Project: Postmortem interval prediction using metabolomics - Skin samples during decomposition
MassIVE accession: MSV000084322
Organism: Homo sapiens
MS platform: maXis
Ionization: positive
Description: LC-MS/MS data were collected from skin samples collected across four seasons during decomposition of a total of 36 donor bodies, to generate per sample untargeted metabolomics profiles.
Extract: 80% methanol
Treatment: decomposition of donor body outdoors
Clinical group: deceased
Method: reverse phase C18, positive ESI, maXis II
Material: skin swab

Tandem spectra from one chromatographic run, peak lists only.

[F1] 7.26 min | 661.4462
243.1207,156
351.2714,184
359.1952,151
411.2724,146
658.3818,177
658.4310,163
658.4799,281
659.4694,248
659.4996,156
661.4423,999

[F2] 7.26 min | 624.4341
163.0839,87
171.0859,92
171.1359,999
173.1189,89
187.1226,111
255.2287,294
283.2672,117
295.1829,98
622.0317,185
622.4377,95

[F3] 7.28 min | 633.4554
98.9881,69
157.1068,67
289.2323,62
307.2563,487
308.2675,83
335.1534,58
439.2886,87
630.3687,71
631.4315,139
633.4536,999

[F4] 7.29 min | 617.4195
105.0726,377
127.0364,471
227.1451,413
227.1867,731
267.1538,637
287.1066,427
357.1687,435
414.2149,427
614.4461,999
615.3994,775

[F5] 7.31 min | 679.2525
98.9819,54
307.2664,61
337.1023,434
338.1023,80
365.0658,84
365.1312,999
366.1403,141
675.4255,70
676.4234,167
677.4161,81

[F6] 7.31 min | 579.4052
143.1093,211
171.1363,694
235.0123,208
255.2335,999
283.2662,228
284.2627,219
322.1340,180
365.1119,311
576.3375,214
576.3846,372

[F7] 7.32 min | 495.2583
105.0659,292
109.1009,301
133.0834,284
255.2352,758
385.1523,461
439.1932,999
441.2122,644
479.3047,385
479.3811,529
493.3318,360

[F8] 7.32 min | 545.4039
177.1136,49
187.1425,40
229.1964,39
283.2586,164
284.2593,56
307.2604,300
337.1071,89
521.2079,39
525.3707,52
545.4039,999

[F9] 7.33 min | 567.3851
105.0320,29
166.1321,28
171.1311,36
197.0789,35
233.0922,24
253.1266,33
283.2605,87
284.2598,26
565.3599,58
567.3837,999

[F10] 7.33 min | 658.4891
133.0806,999
177.1029,589
211.0641,640
227.2050,632
239.1486,572
256.2011,768
311.2439,649
371.1765,888
655.4219,862
656.4606,802

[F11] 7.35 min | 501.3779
89.0640,95
93.0621,75
283.2634,225
307.2600,111
308.2570,61
371.1837,55
415.1660,53
498.2688,135
499.2848,68
501.3716,999

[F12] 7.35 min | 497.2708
212.1338,74
247.1654,88
385.1471,145
441.2108,222
442.2196,106
479.3969,72
495.2319,113
495.2625,175
495.3757,90
497.2733,999

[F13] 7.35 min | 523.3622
105.0709,133
152.0625,184
197.1292,179
201.1575,128
227.2058,181
228.1899,116
253.1973,119
283.2635,999
284.2594,142
523.3668,950

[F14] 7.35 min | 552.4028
171.1294,245
211.1416,172
227.2057,225
255.2418,282
285.1764,167
310.3140,999
311.3127,756
549.4512,371
550.3770,222
550.4635,548

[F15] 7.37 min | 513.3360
211.1314,16
237.1080,6
259.1203,6
283.2505,24
284.2687,7
313.2675,7
330.7076,11
369.2177,9
511.3624,10
513.3376,999

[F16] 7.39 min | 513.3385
109.0975,11
140.1194,9
255.2309,11
259.0809,15
281.1015,8
283.2513,15
369.2258,17
441.2836,13
511.2775,8
513.3363,999

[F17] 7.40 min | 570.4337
139.0356,57
227.1971,54
233.0749,63
256.2477,55
257.2386,65
446.2960,54
567.3199,62
567.3958,160
568.3894,179
570.4329,999

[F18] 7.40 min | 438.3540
83.0805,43
98.9879,105
160.9463,44
179.0666,61
235.1299,41
247.1687,49
259.2246,43
283.2654,123
397.2939,41
438.3519,999

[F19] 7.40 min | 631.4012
225.1389,186
307.2673,215
315.0397,306
322.3577,166
339.1021,169
423.1184,198
427.1512,192
629.2476,306
629.4220,490
631.3990,999

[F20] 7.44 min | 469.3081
118.0870,29
180.9877,28
263.2339,43
267.1534,31
285.0260,28
349.2513,27
397.2571,36
453.3455,34
467.2901,26
469.3066,999

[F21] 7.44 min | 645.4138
95.0522,21
163.0642,22
255.2283,21
337.1229,20
359.2764,20
585.3990,24
642.4489,52
643.3444,23
643.4445,40
645.4151,999

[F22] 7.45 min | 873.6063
101.0649,58
255.2336,99
269.1459,54
283.2584,999
284.2701,162
287.1113,63
498.2588,70
601.3001,94
807.5576,120
873.5953,158

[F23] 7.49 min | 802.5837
87.0469,34
133.0810,75
177.1108,56
227.2049,35
283.2597,999
284.2603,243
285.2563,72
741.5438,147
742.5395,67
802.5877,269

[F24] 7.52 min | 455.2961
169.0065,128
197.0092,103
199.1761,85
215.0182,219
233.0106,88
233.0329,95
253.0609,115
271.0883,204
327.1442,265
455.2925,999

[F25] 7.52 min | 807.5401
155.0538,85
199.1124,85
227.1916,97
485.2326,93
487.2536,101
719.4938,106
803.4957,89
805.2990,101
805.5190,275
807.5419,999

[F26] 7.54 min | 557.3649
185.0836,27
255.2303,44
273.0555,23
275.1052,35
288.1570,24
319.1378,126
343.2141,23
508.3307,27
555.3890,27
557.3624,999

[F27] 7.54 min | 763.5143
172.1219,64
284.2511,80
411.2802,69
425.2902,74
492.1131,66
675.4611,80
676.4184,69
759.4047,89
761.5001,79
763.5241,999

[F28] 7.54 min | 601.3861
117.0914,147
229.1704,66
233.1806,124
244.1660,61
247.1366,65
319.1345,81
527.2195,62
543.4132,65
599.4219,94
601.3787,999

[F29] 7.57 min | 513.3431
99.0104,838
175.1485,752
209.1168,691
211.1454,715
227.1950,814
231.0833,999
241.1305,863
254.1438,715
275.1098,912
382.7976,826

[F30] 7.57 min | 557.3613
107.0495,540
117.0910,999
265.0813,438
275.0935,612
284.1565,408
311.2607,612
339.2898,489
481.2173,704
537.3768,724
555.3110,500

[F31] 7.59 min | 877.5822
255.1881,42
259.2101,46
273.1476,45
311.1917,60
353.0540,45
365.1378,45
692.4460,43
875.5485,80
875.5907,120
877.5923,999

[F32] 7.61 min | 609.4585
125.1023,60
189.0287,61
216.1093,59
233.1569,57
255.1989,70
283.2635,999
284.2626,173
309.2770,90
313.2571,61
590.4698,76

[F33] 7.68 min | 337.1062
96.0921,962
187.1501,980
227.1715,999
233.0732,509
310.2867,830
321.2171,396
321.2556,980

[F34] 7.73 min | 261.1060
257.2720,999
259.0686,884

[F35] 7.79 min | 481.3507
97.0755,92
97.1038,165
123.1149,151
125.0943,134
171.1045,263
189.1008,208
189.1211,108
227.1307,127
479.3355,188
481.3489,999

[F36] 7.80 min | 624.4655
171.1376,999
172.1437,59
199.1684,779
200.1708,117
201.1717,34
255.2381,42
297.2794,55
497.2093,32
622.0257,39
624.4564,624

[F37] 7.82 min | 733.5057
98.9855,91
227.2032,105
239.1344,120
365.0940,112
411.3452,68
730.4561,131
730.5096,140
731.4144,73
731.4728,78
733.5031,999

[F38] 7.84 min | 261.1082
179.1726,999
183.1364,879
215.1840,979

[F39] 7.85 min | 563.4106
98.9866,54
171.0919,66
171.1366,983
172.1406,158
199.1100,50
199.1689,999
200.1722,96
227.1467,54
227.2011,52
283.2614,48

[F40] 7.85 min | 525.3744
221.0402,105
249.1104,128
285.2281,109
353.1946,113
379.2862,133
385.1981,103
411.3731,98
483.3250,131
523.3318,107
525.3734,999

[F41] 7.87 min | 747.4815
199.1690,117
228.2055,189
241.1789,171
365.1326,262
366.1432,270
379.2905,182
744.5159,194
745.4191,213
745.5034,489
747.4826,999

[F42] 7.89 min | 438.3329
98.9489,46
98.9833,999
116.0669,24
135.1132,22
239.1017,50
239.1380,272
324.2228,24
379.2906,286
380.2997,88
438.3362,31

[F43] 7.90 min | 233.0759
233.0396,100
233.0755,999
233.1256,60

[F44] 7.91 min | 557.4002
177.0893,45
207.1176,46
215.1252,51
228.2072,48
261.1740,52
300.2862,54
341.2082,50
555.3463,58
555.3843,70
557.4042,999

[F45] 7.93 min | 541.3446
211.1370,65
225.0584,71
259.0790,68
423.2914,68
469.2417,71
469.2921,78
539.2949,66
539.3496,66
539.8416,78
541.3383,999

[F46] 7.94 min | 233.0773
233.0387,154
233.0757,999

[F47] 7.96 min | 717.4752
98.9819,158
109.1056,99
147.1051,77
163.0754,284
262.2310,113
337.1006,721
338.1050,86
715.3776,104
715.4811,211
717.4689,999

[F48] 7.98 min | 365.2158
105.0967,66
119.1194,54
141.1885,43
159.1532,76
213.1531,64
225.1800,46
247.1721,44
271.2933,56
363.3061,50
365.2153,999

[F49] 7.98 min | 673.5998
89.0769,20
175.1696,22
227.2425,24
228.2536,21
255.2953,28
379.3789,25
671.4906,22
671.5735,20
671.6116,31
673.5905,999

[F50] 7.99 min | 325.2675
99.0071,242
109.1239,118
173.1741,87
185.1977,94
247.2879,86
265.3008,86
266.3251,118
283.3179,81
294.2811,74
325.2701,999

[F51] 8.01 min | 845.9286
191.1803,139
245.9956,139
524.1509,128
621.6107,133
677.6942,274
808.3085,213
808.3572,290
843.8964,164
843.9454,267
845.9293,999

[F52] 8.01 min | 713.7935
127.1667,31
171.2130,30
299.1868,29
337.2440,149
339.2492,27
407.3542,31
451.4115,46
659.7141,30
711.7864,56
713.7859,999

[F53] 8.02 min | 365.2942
159.1962,49
179.1750,63
247.2226,29
361.4279,23
363.4141,61
365.2924,999

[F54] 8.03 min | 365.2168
105.0573,71
149.0557,191
157.1044,76
243.1463,90
249.2060,69
276.9309,66
347.4062,107
349.3632,63
363.3560,65
365.2151,999

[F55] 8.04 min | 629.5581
101.0816,70
207.0861,70
209.2022,67
227.2444,77
373.2625,68
559.3035,59
571.5042,76
626.5700,132
627.5265,103
629.5601,999

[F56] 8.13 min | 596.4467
125.0943,32
163.0632,34
227.2100,39
250.2537,33
277.1799,39
311.2919,578
312.2951,188
593.4651,124
593.5092,33
596.4444,999

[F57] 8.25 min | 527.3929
125.1048,45
161.1323,39
189.1062,108
195.0951,38
227.1313,111
245.1353,86
284.1498,39
341.2990,40
525.3770,57
527.3891,999

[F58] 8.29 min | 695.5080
171.0897,85
171.1383,583
227.1982,999
228.2045,211
411.2563,135
412.2675,104
413.2791,81
692.4892,85
692.5868,97
693.4259,78

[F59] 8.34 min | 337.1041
151.1494,77
198.1499,99
254.2393,55
322.3229,68
335.1699,151
335.2591,99
335.2867,74
337.1092,999

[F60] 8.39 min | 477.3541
98.9707,613
161.1067,358
193.0874,453
197.0624,387
201.1878,547
246.2273,443
277.2218,528
402.3508,339
461.3636,999
475.1965,377

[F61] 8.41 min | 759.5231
171.1380,126
283.2586,163
365.1269,104
755.4498,97
756.3990,96
756.5524,999
757.3682,98
757.4540,247
757.5502,645
759.5208,578

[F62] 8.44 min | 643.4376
157.0842,38
211.1369,44
227.1728,42
227.1980,60
640.4146,72
640.4631,103
641.3735,41
641.4253,76
641.4699,77
643.4349,999

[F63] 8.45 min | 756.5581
133.0831,13
227.2014,22
379.2955,19
490.3536,14
556.3799,22
618.3939,16
753.5101,18
753.5930,17
753.9301,16
756.5561,999

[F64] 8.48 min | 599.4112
135.1159,123
213.1122,130
259.1542,117
304.2881,126
313.2744,115
371.1604,99
471.2615,102
580.3759,110
596.4100,273
599.4201,999

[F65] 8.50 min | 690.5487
198.1837,216
226.1879,213
226.2161,999
227.1994,251
227.2198,225
255.2278,121
282.2767,217
508.3871,112
687.4937,86
690.5529,583

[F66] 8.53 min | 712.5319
250.2494,165
262.2316,212
262.2522,213
490.3638,114
534.4895,141
696.4896,145
696.5381,227
709.4084,182
710.4256,186
712.5255,999

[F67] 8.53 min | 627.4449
183.0998,85
185.1041,72
250.1395,70
255.2242,100
279.1932,90
435.2999,72
624.4878,83
625.4276,103
625.4626,119
627.4386,999

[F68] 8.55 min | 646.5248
171.1425,59
198.1850,328
226.2141,999
227.2023,233
254.2402,109
255.2317,168
282.2776,160
464.3586,72
496.4172,78
646.5193,655

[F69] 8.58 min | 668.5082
117.0940,73
175.1307,80
199.1650,82
227.1979,151
241.1835,89
247.1388,85
255.1624,82
279.1653,121
365.1375,69
668.5007,999

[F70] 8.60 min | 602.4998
171.1393,133
198.1827,316
199.1792,101
226.2159,999
227.1781,103
227.2193,310
254.2419,135
282.2758,492
283.2780,91
602.4915,851

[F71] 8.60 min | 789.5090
159.1184,56
199.1636,66
729.5098,100
785.5831,56
786.5424,115
786.5892,90
787.4948,102
787.5170,105
787.5550,131
789.5052,999

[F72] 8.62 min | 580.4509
133.0900,70
173.1571,34
193.1534,28
215.1540,30
227.1899,49
280.2328,38
301.2208,34
321.1889,32
443.2208,35
580.4473,999

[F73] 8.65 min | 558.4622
101.0960,178
170.1498,246
175.1312,552
198.1821,225
226.2162,999
227.2173,559
230.9192,180
282.2839,442
376.2182,191
376.3059,235

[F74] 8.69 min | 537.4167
125.0947,25
195.1003,37
227.1902,24
247.1397,28
255.1467,108
279.1192,32
279.1343,27
282.2791,39
295.2803,28
537.4105,999

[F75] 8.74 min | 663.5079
143.1114,78
171.1389,565
175.1286,58
199.1687,565
200.1650,205
227.2002,999
228.2002,68
255.2299,759
256.1965,64
256.2383,88

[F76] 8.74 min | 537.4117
127.0827,63
180.9877,88
182.1190,65
227.2013,59
228.2187,60
255.2468,101
265.1856,60
535.3253,141
535.4000,159
537.4070,999

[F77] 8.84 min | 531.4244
171.1380,999
172.1439,110
199.1728,129
203.1025,110
227.1877,289
228.2026,74
255.1781,92
255.2296,748
256.1627,77
256.2412,143

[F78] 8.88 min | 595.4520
209.1062,21
213.1120,29
227.2000,61
255.1474,44
276.1736,23
313.1958,114
409.3505,23
511.2726,31
593.4453,26
595.4529,999

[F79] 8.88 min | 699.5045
174.1293,43
191.0165,50
223.1354,44
267.1186,42
274.1670,50
413.2416,43
696.4973,56
696.5192,62
697.5079,71
699.4956,999

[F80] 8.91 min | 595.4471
227.2068,72
255.1565,110
265.2509,71
282.2375,69
299.0560,65
313.1975,91
409.3031,80
592.4719,67
593.4573,100
595.4535,999

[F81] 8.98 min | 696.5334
97.0641,33
175.1390,26
199.1726,30
233.1487,36
242.9783,27
276.2375,27
496.3219,27
635.4711,31
693.4254,37
696.5394,999

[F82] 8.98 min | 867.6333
171.1319,91
199.1675,83
227.1990,999
228.2050,160
255.2317,136
283.2623,99
284.2652,52
801.5636,69
802.5849,59
867.6462,56

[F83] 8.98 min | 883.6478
171.1386,366
172.1407,59
199.1658,91
227.1991,999
228.1850,48
228.2053,87
255.2278,153
283.2643,443
284.2671,78
823.6255,113

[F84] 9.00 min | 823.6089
171.1360,73
199.1642,38
227.1993,999
228.2059,203
255.2304,72
271.2259,28
283.2632,138
284.2606,23
757.5430,36
823.6097,23

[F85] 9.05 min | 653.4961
280.2656,29
301.2820,34
309.2772,32
313.2033,41
371.2411,124
372.2364,40
373.2536,46
636.5463,26
651.4577,48
653.4927,999

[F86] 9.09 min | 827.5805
172.1435,71
199.1670,46
217.1412,50
227.1939,274
228.1991,145
283.2601,60
561.3517,47
824.5931,47
825.6527,76
827.5836,999

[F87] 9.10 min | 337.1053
254.2446,181
303.3007,192
306.8134,41
321.2789,144
337.1094,999

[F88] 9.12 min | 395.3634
97.0953,206
109.1077,209
125.1354,255
133.1022,173
152.1088,202
157.1042,327
159.1166,304
213.1555,176
269.2227,153
395.3578,999

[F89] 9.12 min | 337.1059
194.9444,76
226.2162,74
321.3325,37
335.1757,83
337.1027,999

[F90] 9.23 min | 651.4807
117.0909,23
227.1964,25
228.1997,22
337.1026,78
338.1034,15
339.2101,13
369.2247,15
649.4991,23
649.5332,29
651.4773,999

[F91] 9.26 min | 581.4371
253.2221,52
256.2325,59
293.2849,43
295.3015,47
309.2122,53
355.2825,47
447.3561,47
578.3914,61
579.4739,92
581.4312,999

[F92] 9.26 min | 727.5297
109.1052,18
227.1790,26
469.3706,21
527.3504,29
711.5156,19
725.3792,20
725.4766,52
725.5837,485
725.9998,25
727.5286,999

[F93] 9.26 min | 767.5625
117.1002,71
171.1412,132
222.1234,62
283.2560,62
284.2459,97
411.3764,68
764.6708,78
765.5874,66
765.6636,89
767.5593,999

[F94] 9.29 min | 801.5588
227.1987,86
255.2391,40
262.1931,40
541.3445,44
641.3969,41
641.4297,69
798.5977,46
799.4590,71
799.5581,260
801.5687,999

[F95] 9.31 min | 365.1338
119.0840,184
157.1017,94
187.1408,147
365.1284,999

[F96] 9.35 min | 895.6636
171.1367,543
227.1978,780
228.2045,173
255.2291,999
256.2365,263
283.2644,83
311.2886,398
312.2911,128
829.6022,82
895.6673,116

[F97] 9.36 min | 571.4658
81.0726,100
95.0854,92
117.0933,87
193.1902,88
199.1298,90
409.3508,95
411.2965,305
411.3611,999
412.3188,80
412.3660,441

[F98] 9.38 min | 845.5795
101.0986,51
173.1505,58
227.1892,48
255.2246,85
279.9148,50
337.1080,57
389.1876,57
842.5563,48
843.5726,56
845.5720,999

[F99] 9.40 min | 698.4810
187.0251,474
214.1560,517
228.1992,533
254.2430,991
273.1604,517
313.1695,525
415.1771,576
695.4853,483
695.5299,652
696.5207,999

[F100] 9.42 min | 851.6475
199.1696,219
227.1997,999
255.2278,676
256.2383,203
283.2595,136
309.2792,73
785.5803,199
786.5831,121
807.9973,74
851.6469,83
